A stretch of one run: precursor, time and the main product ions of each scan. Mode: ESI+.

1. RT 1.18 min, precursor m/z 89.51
87.0046 999

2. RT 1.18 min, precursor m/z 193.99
171.0334 441
170.9731 454
169.0176 60
156.9571 48
152.9622 48
142.9785 47
141.9704 334
137.9868 102
135.0441 191
114.9711 999
96.9607 84
82.9339 61

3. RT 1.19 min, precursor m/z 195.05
177.1635 123
172.0326 425
170.0170 46
163.0753 53
138.9857 91
138.0662 275
115.9702 999
114.9714 72
97.9598 59

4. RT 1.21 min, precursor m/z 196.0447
173.0288 401
171.0130 57
139.9821 124
116.9664 999
98.9560 95
80.9456 68

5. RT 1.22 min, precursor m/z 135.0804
135.0802 966
108.8558 45
107.0859 847
107.0495 999
97.0079 53
95.0496 400
93.0703 209
91.0546 112
84.9602 254

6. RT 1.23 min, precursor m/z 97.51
90.9481 310
88.9529 131
86.0072 999

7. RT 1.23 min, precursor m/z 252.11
246.9238 59
229.0911 999
228.9132 292
227.0751 222
218.9284 59
209.0643 47
200.9181 339
187.0441 145
173.0286 924
172.9918 103
171.0128 175
136.0619 152
130.9817 132
116.9664 854
98.9563 42

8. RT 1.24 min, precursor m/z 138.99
121.0286 136
116.9722 85
115.9702 999
97.9598 115

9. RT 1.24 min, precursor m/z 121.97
116.9664 999
98.9560 234
80.9456 944

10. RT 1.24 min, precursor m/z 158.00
158.0028 54
125.0026 999
111.9685 98
106.9922 886
102.0915 62
97.0080 306

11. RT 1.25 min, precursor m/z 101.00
98.0076 234
89.0024 753
83.0497 999
82.9424 148

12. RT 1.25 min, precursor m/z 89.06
87.0045 999

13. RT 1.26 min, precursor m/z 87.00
87.0923 99
87.0446 546
87.0046 999
86.9559 28

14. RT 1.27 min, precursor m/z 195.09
195.0876 999
177.1635 64
177.0906 11
172.0328 95
163.0755 44
138.9857 14
138.0662 156
121.1012 12
115.9703 237
114.9714 23
109.9588 10
97.9599 14

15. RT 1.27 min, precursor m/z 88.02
88.0221 555
86.0074 999

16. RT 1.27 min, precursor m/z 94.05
86.9989 75
82.0144 999
80.0349 493

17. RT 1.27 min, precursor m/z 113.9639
113.9639 611
108.9587 58
91.0578 46
90.9482 999

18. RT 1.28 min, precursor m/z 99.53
97.0100 329
88.0048 999
87.0047 66
83.0861 41
81.0704 210
80.9456 221

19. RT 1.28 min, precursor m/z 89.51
87.0046 999

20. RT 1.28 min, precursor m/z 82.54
82.5375 152
80.8595 123
80.0349 999

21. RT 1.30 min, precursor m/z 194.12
194.1174 999
188.9250 46
171.0332 130
170.9730 826
156.9573 51
152.9625 58
142.9785 76
141.9703 584
135.0440 330
114.9711 319
113.9642 42
82.9336 59

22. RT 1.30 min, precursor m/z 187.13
187.1263 812
181.9506 219
163.9399 581
163.9086 342
135.9453 204
134.9626 83
128.9505 421
123.9453 92
119.9753 142
118.9674 195
118.9427 68
117.9596 259
116.9518 437
113.9639 153
105.9350 333
90.9484 150
88.0220 999
83.0861 188

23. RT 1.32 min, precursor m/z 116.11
116.1071 355
105.0381 56
93.0372 999
92.9487 538
90.9477 61
88.0763 133
84.9597 60

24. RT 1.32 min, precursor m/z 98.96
97.0098 77
96.0098 41
90.9484 72
88.0048 102
87.0046 999
81.0704 158
80.9456 391

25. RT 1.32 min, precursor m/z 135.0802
135.0803 778
128.0877 47
107.0857 767
107.0495 999
95.0496 377
93.0703 107
91.0550 53
84.9601 83

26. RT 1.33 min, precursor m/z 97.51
90.9482 209
88.9526 81
86.0072 999

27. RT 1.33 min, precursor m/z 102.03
97.0080 999
91.0014 97
90.0011 101
88.0236 453
85.0286 72
84.0528 64

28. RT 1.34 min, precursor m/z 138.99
121.0286 148
116.9723 73
115.9702 999
97.9597 136

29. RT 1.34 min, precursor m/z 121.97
116.9664 998
98.9560 241
80.9456 999

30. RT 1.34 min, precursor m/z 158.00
158.0029 75
125.0026 999
111.9686 116
106.9923 915
102.0917 63
97.0080 274

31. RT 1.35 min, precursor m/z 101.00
98.0076 204
90.0012 103
89.0024 496
83.0496 999
82.9425 118

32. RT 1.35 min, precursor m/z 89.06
87.0045 999

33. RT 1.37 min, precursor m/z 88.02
88.0229 999
86.0068 956
86.0029 157
85.0072 144

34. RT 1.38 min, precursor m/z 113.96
113.9639 626
108.9586 54
91.0578 60
90.9482 999

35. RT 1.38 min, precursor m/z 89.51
87.0045 999

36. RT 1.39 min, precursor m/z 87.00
87.0922 100
87.0811 33
87.0446 505
87.0046 999
86.9567 28

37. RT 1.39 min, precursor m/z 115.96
115.9633 448
93.0371 999
92.9486 398
90.9480 54
88.0762 157

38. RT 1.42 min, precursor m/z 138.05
120.0446 999
114.9711 569
96.9606 71
92.0499 51

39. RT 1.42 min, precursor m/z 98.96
98.9561 70
97.0102 65
96.0099 63
90.9480 85
88.0047 141
87.0045 999
81.0704 144
80.9456 301

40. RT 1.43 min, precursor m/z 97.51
90.9480 330
88.9527 61
86.0072 999

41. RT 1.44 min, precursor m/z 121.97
116.9664 999
98.9560 227
80.9456 993

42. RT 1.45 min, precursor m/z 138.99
121.0480 283
121.0287 145
116.9722 74
115.9702 999
97.9597 129

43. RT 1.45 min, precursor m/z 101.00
98.0077 201
90.0012 90
89.0025 601
83.0497 999
82.9426 136

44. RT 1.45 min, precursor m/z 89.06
87.0046 999

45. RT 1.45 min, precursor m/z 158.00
158.0024 48
125.0026 999
111.9686 95
106.9923 988
102.0917 87
97.0080 269

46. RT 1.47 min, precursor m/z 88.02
88.0221 907
86.0073 999

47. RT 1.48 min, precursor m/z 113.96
113.9639 655
108.9586 71
91.0579 57
90.9482 999

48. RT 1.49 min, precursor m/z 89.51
87.0046 999

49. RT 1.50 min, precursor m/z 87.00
87.0924 51
87.0446 568
87.0046 999

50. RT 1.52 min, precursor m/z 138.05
120.0446 999
114.9711 164
92.0499 46

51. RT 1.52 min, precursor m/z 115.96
115.9633 389
113.9637 74
97.9595 78
93.0370 999
92.9486 502
88.0763 192
82.0995 52

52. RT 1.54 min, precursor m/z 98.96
98.9560 80
97.0100 62
96.0097 56
90.9482 61
88.0048 113
87.0046 999
81.0705 147
80.9456 401

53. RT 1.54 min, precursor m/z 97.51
90.9482 222
88.9528 59
86.0072 999

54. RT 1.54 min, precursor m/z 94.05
92.0582 77
82.0144 999
80.0350 347

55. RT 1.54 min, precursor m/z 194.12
194.1175 999
188.9247 55
170.9730 674
156.9575 84
152.9626 58
142.9788 56
141.9704 559
135.0441 342
118.9549 30
116.9665 32
114.9711 77
113.9639 28
82.9337 82

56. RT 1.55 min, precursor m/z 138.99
121.0479 556
121.0287 179
116.9723 69
115.9702 999
97.9598 143

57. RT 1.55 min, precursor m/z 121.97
116.9664 999
98.9560 248
80.9456 903

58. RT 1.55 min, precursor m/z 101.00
98.0077 220
90.0014 99
89.0025 564
83.0497 999
82.9425 117

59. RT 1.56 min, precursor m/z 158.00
125.0026 999
111.9687 103
106.9922 932
102.0916 55
97.0080 307

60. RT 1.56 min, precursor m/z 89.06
87.0046 999

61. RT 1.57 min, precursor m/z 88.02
88.0228 922
86.0069 999
86.0034 214

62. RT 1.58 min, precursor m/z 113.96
113.9639 621
108.9586 69
90.9482 999

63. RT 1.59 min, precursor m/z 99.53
97.0099 315
88.0047 999
87.0044 44
83.0861 47
81.9456 51
81.0705 240
80.9456 231

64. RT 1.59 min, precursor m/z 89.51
87.0046 999

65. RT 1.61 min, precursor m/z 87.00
85.0079 999

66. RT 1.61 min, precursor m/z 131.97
122.0194 622
121.9663 115
113.9638 537
108.9142 71
99.0038 212
90.9480 145
90.9037 999
86.0969 620

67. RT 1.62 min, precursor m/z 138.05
120.0446 999
114.9711 150
92.0499 47

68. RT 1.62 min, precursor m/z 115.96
115.9630 402
103.1434 48
98.0688 59
93.0371 999
92.9487 471
88.0763 95

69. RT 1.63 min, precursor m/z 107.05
107.0494 999
105.0703 230
97.0082 156
95.0497 250
91.0547 542

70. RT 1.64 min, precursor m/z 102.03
99.0062 71
97.0082 999
91.0018 69
90.0013 92
88.0236 147
84.0530 68
84.0451 58

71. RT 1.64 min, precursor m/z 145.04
122.0194 999
121.9663 621
104.0089 49
103.9560 118
97.0080 51
84.9603 90

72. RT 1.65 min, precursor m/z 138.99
121.0480 536
121.0285 149
116.9723 58
115.9702 999
97.9598 108

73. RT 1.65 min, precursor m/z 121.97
116.9664 999
98.9560 240
80.9456 968

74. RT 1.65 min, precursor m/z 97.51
90.9480 239
88.9531 60
86.0071 999

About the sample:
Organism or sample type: Streptomyces albus
Instrument: Q Exactive
Preparation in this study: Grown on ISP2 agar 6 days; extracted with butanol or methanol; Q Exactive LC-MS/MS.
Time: 6 days
Medium: ISP2 agar
Strain: J1074
Study: Streptomyces albus J1074
